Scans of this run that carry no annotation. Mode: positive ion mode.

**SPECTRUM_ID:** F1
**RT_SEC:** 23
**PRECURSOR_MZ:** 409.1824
m/z;Height
409.1843;100.0
310.8477;17.1
112.8954;12.8
114.8933;10.0
212.8702;5.1
268.8313;4.7
136.9398;3.2
276.9012;2.2
292.8744;2.0
308.8509;1.6
210.8721;1.5
234.9161;1.5
252.8571;1.4
236.9164;1.0
$$$$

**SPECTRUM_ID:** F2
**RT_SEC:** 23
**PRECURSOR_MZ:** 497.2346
m/z;Height
497.2348;100.0
316.9202;35.6
136.9397;32.8
218.9423;20.7
234.9168;15.6
398.9230;10.9
300.9451;8.8
332.8943;6.5
414.8999;2.9
$$$$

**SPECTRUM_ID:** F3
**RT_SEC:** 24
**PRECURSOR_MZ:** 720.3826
m/z;Height
292.8735;100.0
660.1628;76.2
308.8486;53.7
294.8677;44.8
270.8302;37.0
112.8967;36.8
136.9387;33.4
114.8907;29.6
234.9166;28.9
268.8392;28.7
442.7286;26.5
276.9028;25.4
684.1751;24.7
682.1549;23.5
$$$$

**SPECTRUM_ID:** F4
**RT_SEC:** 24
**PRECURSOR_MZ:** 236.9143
m/z;Height
138.9318;100.0
136.9335;50.1
96.9186;2.6
$$$$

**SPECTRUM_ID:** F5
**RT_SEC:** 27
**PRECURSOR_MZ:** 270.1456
m/z;Height
270.1468;100.0
253.1459;47.6
210.1162;14.4
235.1270;9.3
135.0754;6.0
119.0842;5.7
210.0875;5.6
217.1197;3.8
107.0882;3.6
105.0713;2.7
177.1199;2.3
133.1003;2.0
$$$$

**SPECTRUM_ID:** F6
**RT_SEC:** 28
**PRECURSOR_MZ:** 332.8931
m/z;Height
136.9393;100.0
234.9159;63.6
332.8934;16.4
$$$$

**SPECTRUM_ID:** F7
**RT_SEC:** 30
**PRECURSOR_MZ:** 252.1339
m/z;Height
252.1378;100.0
235.1672;33.3
179.1035;15.3
101.0595;11.5
235.1800;5.9
217.1189;3.8
210.9966;3.7
210.1226;3.6
112.8976;2.7
123.0456;1.4
88.1141;1.2
$$$$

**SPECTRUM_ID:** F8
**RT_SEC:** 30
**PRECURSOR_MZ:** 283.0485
m/z;Height
283.0483;100.0
114.9619;10.1
96.9531;2.9
162.9953;2.5
241.0885;2.3
136.0873;1.7
171.0173;1.7
119.0506;1.6
266.1468;1.6
213.1330;1.4
91.0561;1.2
151.0764;1.2
266.1156;1.1
102.9705;1.0
$$$$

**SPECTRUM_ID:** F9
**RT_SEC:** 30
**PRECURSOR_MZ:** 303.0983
m/z;Height
138.9373;100.0
136.9399;64.9
221.0325;36.0
220.9423;35.1
122.9268;26.8
258.9391;21.1
94.9319;20.1
160.9037;10.2
133.1021;9.3
204.9265;8.7
204.9397;5.8
199.0267;5.7
218.9434;3.0
$$$$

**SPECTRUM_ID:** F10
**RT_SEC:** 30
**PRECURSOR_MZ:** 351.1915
m/z;Height
351.1921;100.0
186.9950;8.3
316.2339;5.4
307.0208;5.3
136.9387;4.9
171.0793;4.0
252.9172;3.6
59.0614;2.9
237.1659;2.3
269.0029;1.9
333.2485;1.4
$$$$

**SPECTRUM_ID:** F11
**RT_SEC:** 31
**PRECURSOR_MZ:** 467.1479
m/z;Height
467.1474;100.0
414.2977;53.3
450.3214;22.2
394.0880;13.6
450.1567;11.5
407.0979;9.4
393.0896;9.2
339.2799;7.1
406.9617;6.2
338.0281;5.7
432.3020;5.6
409.1717;5.5
450.3057;4.9
137.0799;3.6
$$$$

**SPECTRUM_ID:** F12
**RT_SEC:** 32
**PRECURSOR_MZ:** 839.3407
m/z;Height
453.1671;100.0
425.1361;53.1
839.3389;12.7
$$$$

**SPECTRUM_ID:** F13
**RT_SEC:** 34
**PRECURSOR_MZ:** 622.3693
m/z;Height
622.3741;100.0
219.1714;87.6
387.1765;25.4
415.2114;20.7
404.2116;18.1
453.1678;17.9
208.0909;15.7
387.1896;14.5
562.0853;11.9
219.1857;11.5
432.2335;10.9
409.1573;10.6
119.0871;6.9
453.1842;6.7
$$$$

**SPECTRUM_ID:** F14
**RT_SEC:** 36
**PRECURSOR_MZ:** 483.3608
m/z;Height
69.0460;100.0
415.2113;95.4
119.0841;45.6
135.0771;11.5
281.1364;8.8
430.2982;8.4
283.1798;8.2
431.2046;6.5
412.3300;6.1
284.1734;6.1
483.3649;5.9
466.3489;5.8
411.3198;4.6
363.1838;3.4
$$$$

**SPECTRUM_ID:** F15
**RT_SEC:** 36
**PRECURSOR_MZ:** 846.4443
m/z;Height
415.2102;100.0
432.2368;40.2
846.4398;14.0
119.0854;12.7
281.1381;10.8
135.0800;4.8
397.2000;2.9
295.1175;2.9
$$$$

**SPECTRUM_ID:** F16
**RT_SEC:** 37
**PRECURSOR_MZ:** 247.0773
m/z;Height
247.0803;100.0
91.0555;44.5
155.0153;28.0
109.0642;7.4
133.0668;6.6
65.0400;5.7
230.1551;3.4
119.0583;3.2
96.9401;1.5
$$$$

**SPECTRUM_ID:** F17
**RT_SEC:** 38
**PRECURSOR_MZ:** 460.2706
m/z;Height
460.2689;100.0
119.0863;34.2
415.2093;31.4
443.2038;27.8
135.0803;8.7
299.2208;5.3
355.2899;4.8
271.1869;4.4
281.1362;3.9
107.0886;3.6
425.1913;2.3
299.1831;2.2
147.0610;1.6
117.0709;1.5
$$$$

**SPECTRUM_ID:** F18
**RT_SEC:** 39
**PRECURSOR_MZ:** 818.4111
m/z;Height
415.2114;100.0
432.2383;49.5
818.4152;19.4
387.1825;16.3
119.0851;9.8
404.2068;8.2
281.1382;5.4
135.0802;2.7
$$$$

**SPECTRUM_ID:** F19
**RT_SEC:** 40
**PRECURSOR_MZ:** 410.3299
m/z;Height
357.2783;100.0
410.3245;23.0
375.2895;11.3
339.2681;7.7
195.1280;4.6
321.2570;3.0
215.1787;2.8
393.2938;2.6
247.1681;2.5
147.1149;2.4
$$$$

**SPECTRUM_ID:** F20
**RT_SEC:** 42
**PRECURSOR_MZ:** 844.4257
m/z;Height
415.2106;100.0
432.2366;60.4
430.2221;30.3
844.4210;21.8
413.1954;20.3
453.1689;14.2
119.0862;12.3
454.1717;9.9
281.1371;6.9
395.1826;3.6
279.1230;3.0
135.0817;2.3
$$$$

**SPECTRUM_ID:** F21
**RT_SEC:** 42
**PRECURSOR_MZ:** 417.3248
m/z;Height
119.0858;100.0
120.0888;68.4
121.0928;19.0
135.0795;9.2
136.0831;6.5
283.1410;4.0
137.0846;3.3
91.0554;2.8
133.0648;2.6
282.1421;2.3
108.0910;2.2
107.0859;2.0
$$$$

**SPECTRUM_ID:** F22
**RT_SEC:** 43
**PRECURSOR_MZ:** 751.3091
m/z;Height
437.1917;100.0
337.1035;11.9
453.1650;11.6
751.3052;7.9
$$$$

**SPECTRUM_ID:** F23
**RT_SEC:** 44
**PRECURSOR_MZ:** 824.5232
m/z;Height
438.1973;100.0
437.1923;79.8
415.2104;26.3
432.2375;13.7
409.1740;10.4
410.1796;8.6
824.5232;8.3
453.1669;7.8
454.1671;4.7
119.0860;2.8
456.1623;2.2
$$$$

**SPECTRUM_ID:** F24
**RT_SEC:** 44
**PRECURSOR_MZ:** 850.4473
m/z;Height
417.2182;100.0
416.2141;78.5
418.2197;72.8
850.4534;67.6
434.2429;50.7
433.2413;47.0
415.2101;41.2
435.2445;39.6
419.2257;29.6
437.1873;22.3
119.0860;19.2
436.2441;15.9
432.2387;14.4
438.2011;13.2
$$$$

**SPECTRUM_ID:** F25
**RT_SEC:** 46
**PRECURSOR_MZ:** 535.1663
m/z;Height
453.1647;100.0
535.1619;23.7
475.1477;10.8
437.1919;9.3
$$$$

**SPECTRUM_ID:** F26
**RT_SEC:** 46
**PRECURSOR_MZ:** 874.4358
m/z;Height
443.2046;100.0
460.2586;50.4
460.2314;47.8
415.2113;42.1
453.1667;31.3
432.2354;19.4
119.0852;16.7
460.2986;7.8
459.2423;5.2
281.1418;4.1
456.1632;3.7
460.1773;3.4
460.3333;3.0
814.1446;3.0
$$$$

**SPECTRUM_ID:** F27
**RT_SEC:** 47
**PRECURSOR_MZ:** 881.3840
m/z;Height
467.1816;100.0
453.1670;20.8
881.3862;11.1
465.6850;2.5
$$$$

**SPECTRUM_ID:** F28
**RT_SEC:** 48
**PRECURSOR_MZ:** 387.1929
m/z;Height
331.1303;100.0
387.1933;98.5
370.1859;62.9
314.1227;54.8
175.0150;44.9
313.1188;14.2
275.0663;9.0
83.0502;7.6
231.0759;5.8
258.0597;5.1
227.0439;3.9
147.1171;2.6
283.1136;2.5
133.0653;2.4
$$$$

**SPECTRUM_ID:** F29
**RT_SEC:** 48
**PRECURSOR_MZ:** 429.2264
m/z;Height
429.2271;100.0
119.0845;66.0
133.1013;46.0
369.1791;12.0
313.1245;10.1
326.9738;7.5
369.1966;6.0
369.1309;6.0
295.1166;5.3
105.0709;5.3
83.0488;5.2
368.9858;4.0
133.0648;2.4
115.0554;2.2
$$$$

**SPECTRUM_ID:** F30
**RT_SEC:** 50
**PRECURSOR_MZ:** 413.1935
m/z;Height
133.0658;100.0
413.1949;95.0
279.1243;45.1
135.0802;14.9
395.1807;14.0
263.1263;13.7
129.0573;11.6
119.0880;10.3
245.1244;9.1
111.0419;4.6
83.0513;3.3
147.0925;2.6
105.0722;2.5
$$$$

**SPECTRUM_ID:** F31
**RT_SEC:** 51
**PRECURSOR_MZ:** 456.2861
m/z;Height
88.1135;100.0
439.3403;58.0
403.3202;48.8
421.3293;41.6
59.0631;28.6
375.3267;24.1
385.3129;22.4
279.2297;9.8
303.2355;6.6
361.3148;5.6
393.3307;5.1
177.1126;4.9
336.1877;4.0
277.2080;3.7
$$$$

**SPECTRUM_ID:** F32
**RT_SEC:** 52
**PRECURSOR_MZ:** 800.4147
m/z;Height
415.2116;100.0
369.1825;51.1
386.2095;28.3
432.2393;24.6
800.4142;16.9
313.1219;10.5
119.0851;9.5
281.1381;6.0
135.0810;2.8
$$$$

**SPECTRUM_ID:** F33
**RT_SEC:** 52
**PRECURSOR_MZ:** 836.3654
m/z;Height
422.2184;100.0
421.2181;86.0
438.1977;57.2
437.1935;46.6
405.1564;28.9
415.2094;26.8
432.2372;7.4
287.1440;3.4
453.1619;3.3
349.0977;3.0
119.0859;2.8
422.1589;2.6
454.1642;2.5
421.1658;2.4
$$$$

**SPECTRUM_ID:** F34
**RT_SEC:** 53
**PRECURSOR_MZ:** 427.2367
m/z;Height
427.2349;100.0
59.0628;44.4
410.3192;5.5
344.9835;3.5
119.0833;2.7
409.3369;2.5
262.9902;2.5
307.1741;2.2
341.0419;1.9
283.1763;1.4
284.1721;1.1
227.1794;0.9
59.0842;0.9
$$$$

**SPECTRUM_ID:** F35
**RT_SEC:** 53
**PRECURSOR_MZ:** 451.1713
m/z;Height
395.1007;100.0
331.1309;89.6
387.1911;40.7
433.1550;35.7
377.0901;32.8
175.0161;22.8
434.1785;19.5
275.0688;13.0
339.0325;12.7
165.0293;10.0
231.0765;9.8
313.1210;9.7
369.1912;7.6
321.0263;6.9
$$$$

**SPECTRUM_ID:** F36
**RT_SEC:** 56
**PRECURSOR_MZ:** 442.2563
m/z;Height
442.2555;100.0
397.2117;15.4
119.0837;14.3
100.1112;5.5
381.9566;4.3
119.0903;3.6
263.1267;3.6
59.0633;3.4
425.3665;2.3
425.1948;2.3
279.2300;1.8
$$$$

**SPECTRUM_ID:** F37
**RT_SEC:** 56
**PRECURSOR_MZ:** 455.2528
m/z;Height
455.2539;100.0
59.0627;33.7
414.2064;1.3
217.9704;1.0
$$$$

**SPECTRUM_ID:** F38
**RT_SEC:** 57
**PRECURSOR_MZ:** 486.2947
m/z;Height
486.3017;100.0
88.1129;35.3
469.2547;6.9
415.3551;6.8
405.3626;6.4
469.3877;4.2
119.0877;3.5
433.3590;3.3
102.1263;3.1
432.3504;2.7
391.3443;1.9
173.1339;1.9
325.2386;1.7
275.1930;1.6
$$$$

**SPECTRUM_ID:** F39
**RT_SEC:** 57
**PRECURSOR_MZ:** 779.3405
m/z;Height
437.1910;100.0
365.1351;86.1
779.3430;29.9
381.1114;7.5
436.1641;3.5
365.2165;2.3
$$$$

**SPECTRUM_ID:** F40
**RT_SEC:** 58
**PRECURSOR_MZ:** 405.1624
m/z;Height
405.1639;100.0
349.0948;80.4
293.0349;18.3
133.0642;17.6
187.1076;10.4
346.0273;10.2
175.0146;9.9
388.2115;9.6
337.1742;8.4
369.2449;7.0
231.0710;5.5
59.0683;5.1
83.0505;3.9
105.0700;3.7
$$$$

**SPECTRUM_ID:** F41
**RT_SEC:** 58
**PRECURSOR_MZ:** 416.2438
m/z;Height
399.1943;100.0
343.1311;93.7
119.0857;25.8
287.0685;17.9
120.0885;7.2
227.0466;6.4
283.1106;3.9
133.0652;3.5
235.1465;3.3
279.1188;2.9
135.0818;2.9
83.0502;2.9
175.0146;2.9
175.0597;2.7
$$$$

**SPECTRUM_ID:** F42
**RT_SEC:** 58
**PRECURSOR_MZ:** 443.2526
m/z;Height
443.2512;100.0
59.0627;39.1
389.3410;9.7
407.3447;5.0
381.1515;2.8
119.0843;2.6
338.9530;2.6
301.0780;2.5
357.0138;2.0
182.9678;1.9
281.1317;1.8
147.1213;1.3
119.0933;1.2
59.0844;1.1
$$$$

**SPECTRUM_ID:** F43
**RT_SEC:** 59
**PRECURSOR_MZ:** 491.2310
m/z;Height
491.2282;100.0
59.0616;31.8
432.2231;14.5
327.2500;7.6
456.2455;6.0
249.1774;4.4
432.2043;4.3
104.1109;4.3
388.1893;4.1
201.1399;3.0
120.0903;2.3
105.1176;2.1
59.0845;1.6
456.2681;1.5
$$$$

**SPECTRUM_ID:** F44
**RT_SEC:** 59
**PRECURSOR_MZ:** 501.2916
m/z;Height
501.2921;100.0
59.0614;11.3
441.1160;8.0
415.2158;6.7
419.1788;5.5
419.1880;5.5
360.2624;4.7
119.0824;4.7
441.1426;4.5
483.2622;3.9
69.0498;3.6
484.3630;3.1
441.1871;3.0
440.9589;3.0
$$$$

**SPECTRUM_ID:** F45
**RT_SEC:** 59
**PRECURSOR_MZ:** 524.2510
m/z;Height
451.1635;100.0
395.1005;37.0
331.1307;15.8
377.0915;9.4
387.1926;6.8
433.1552;6.5
507.2250;6.5
339.0368;2.9
$$$$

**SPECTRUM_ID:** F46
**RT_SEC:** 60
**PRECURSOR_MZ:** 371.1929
m/z;Height
315.1342;100.0
371.1938;79.8
59.0627;56.4
175.0153;39.2
221.1533;29.7
185.1292;26.0
157.1043;18.3
231.0790;16.3
268.2622;14.5
259.0698;13.1
119.0878;10.6
203.1392;7.3
315.1671;5.4
129.0530;4.6
$$$$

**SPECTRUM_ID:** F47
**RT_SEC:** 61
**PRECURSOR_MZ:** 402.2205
m/z;Height
133.0647;100.0
251.1271;69.9
385.2025;20.4
235.1330;7.8
402.2222;3.5
367.1857;2.8
105.0704;2.4
59.0627;2.1
$$$$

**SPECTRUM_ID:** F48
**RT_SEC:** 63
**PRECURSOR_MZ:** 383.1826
m/z;Height
322.9883;100.0
133.0641;71.2
256.9577;38.1
233.1112;36.3
249.1075;35.3
187.1114;32.5
301.1306;28.3
130.9330;27.2
172.9454;25.0
357.0172;23.1
119.0803;21.5
338.9999;20.0
81.0710;17.1
265.1589;16.6
$$$$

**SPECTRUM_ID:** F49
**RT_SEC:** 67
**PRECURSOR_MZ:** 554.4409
m/z;Height
519.4081;100.0
537.4127;94.3
501.3945;47.9
481.1723;46.3
554.4326;29.3
425.1039;21.3
373.2679;17.2
345.2748;12.1
221.1497;12.1
389.3432;12.0
483.3815;11.6
405.2939;10.8
355.2530;10.6
409.2905;9.6
$$$$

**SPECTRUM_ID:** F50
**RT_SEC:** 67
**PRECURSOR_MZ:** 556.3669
m/z;Height
521.4255;100.0
503.3966;41.4
539.4197;34.8
496.1697;34.5
556.3723;29.9
371.2154;21.9
347.2915;19.2
279.2334;12.9
497.2061;12.7
393.1964;12.3
379.2826;8.0
485.4053;8.0
357.0654;7.8
329.2968;7.5
$$$$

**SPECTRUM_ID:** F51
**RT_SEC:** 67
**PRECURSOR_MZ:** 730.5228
m/z;Height
274.2739;100.0
624.2115;7.3
457.2763;7.1
415.2166;6.5
670.2683;5.4
432.2413;4.3
567.1593;3.0
419.1857;2.6
397.1945;2.5
668.2200;2.1
275.2748;2.1
$$$$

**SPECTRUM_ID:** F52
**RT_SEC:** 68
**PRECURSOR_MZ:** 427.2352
m/z;Height
59.0631;100.0
427.2307;80.3
262.9782;32.5
335.1898;24.4
315.1828;23.7
119.0846;14.6
133.0658;7.7
160.1205;4.2
$$$$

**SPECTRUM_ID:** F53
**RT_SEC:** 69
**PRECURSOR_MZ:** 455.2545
m/z;Height
455.2517;100.0
59.0628;90.9
337.2044;2.0
$$$$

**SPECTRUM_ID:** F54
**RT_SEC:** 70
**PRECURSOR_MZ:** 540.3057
m/z;Height
540.3001;100.0
481.2310;58.6
504.4159;10.8
274.2695;10.6
482.3259;9.6
523.3832;7.3
480.3017;7.0
337.2109;5.9
487.3690;5.3
119.0839;5.2
436.2036;5.0
146.9816;4.8
133.0870;3.7
487.3794;3.5
$$$$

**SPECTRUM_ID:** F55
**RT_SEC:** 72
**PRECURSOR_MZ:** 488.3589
m/z;Height
327.2513;100.0
488.3586;84.7
471.3296;35.9
359.2060;20.2
415.2101;9.1
355.2819;8.4
277.2154;7.1
127.1110;7.1
119.0854;6.9
299.2185;5.2
133.0863;4.3
165.0909;4.0
471.2698;3.7
233.1902;3.3
$$$$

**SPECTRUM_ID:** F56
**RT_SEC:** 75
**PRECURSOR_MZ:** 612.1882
m/z;Height
595.1571;100.0
612.1857;72.0
539.1020;30.9
279.1109;11.5
335.1699;10.9
595.1996;10.9
357.0595;10.6
223.0512;5.6
271.1988;3.7
565.1655;3.6
281.1253;2.5
$$$$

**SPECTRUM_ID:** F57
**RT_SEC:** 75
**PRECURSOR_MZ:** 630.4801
m/z;Height
630.4767;100.0
459.2804;15.2
613.4447;12.7
572.3266;7.9
570.2877;5.4
133.0874;5.3
177.1125;5.1
597.2443;2.5
613.4749;2.3
309.1870;2.2
568.3271;2.0
221.1393;1.5
184.0726;1.5
89.0588;1.4
$$$$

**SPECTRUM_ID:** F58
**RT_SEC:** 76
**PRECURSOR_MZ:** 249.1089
m/z;Height
133.0636;100.0
105.0695;15.5
234.1413;9.4
99.0452;5.5
91.0571;4.7
79.0553;4.4
69.0359;3.6
103.0591;2.5
77.0408;2.2
$$$$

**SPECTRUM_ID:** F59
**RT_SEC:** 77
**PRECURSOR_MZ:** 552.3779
m/z;Height
494.3239;100.0
184.0719;24.6
534.3185;8.5
104.1072;8.4
522.7797;8.0
520.3422;6.0
535.2823;5.5
535.2499;4.9
499.3774;4.5
476.3196;3.2
535.3912;2.6
527.2723;2.3
493.2693;2.2
479.1905;2.2
$$$$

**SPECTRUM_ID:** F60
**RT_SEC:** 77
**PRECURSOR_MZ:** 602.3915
m/z;Height
544.3399;100.0
184.0723;10.4
602.3922;8.3
526.3315;5.8
104.1074;3.0
$$$$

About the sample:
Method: positive mode
Run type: pooled QC
Project: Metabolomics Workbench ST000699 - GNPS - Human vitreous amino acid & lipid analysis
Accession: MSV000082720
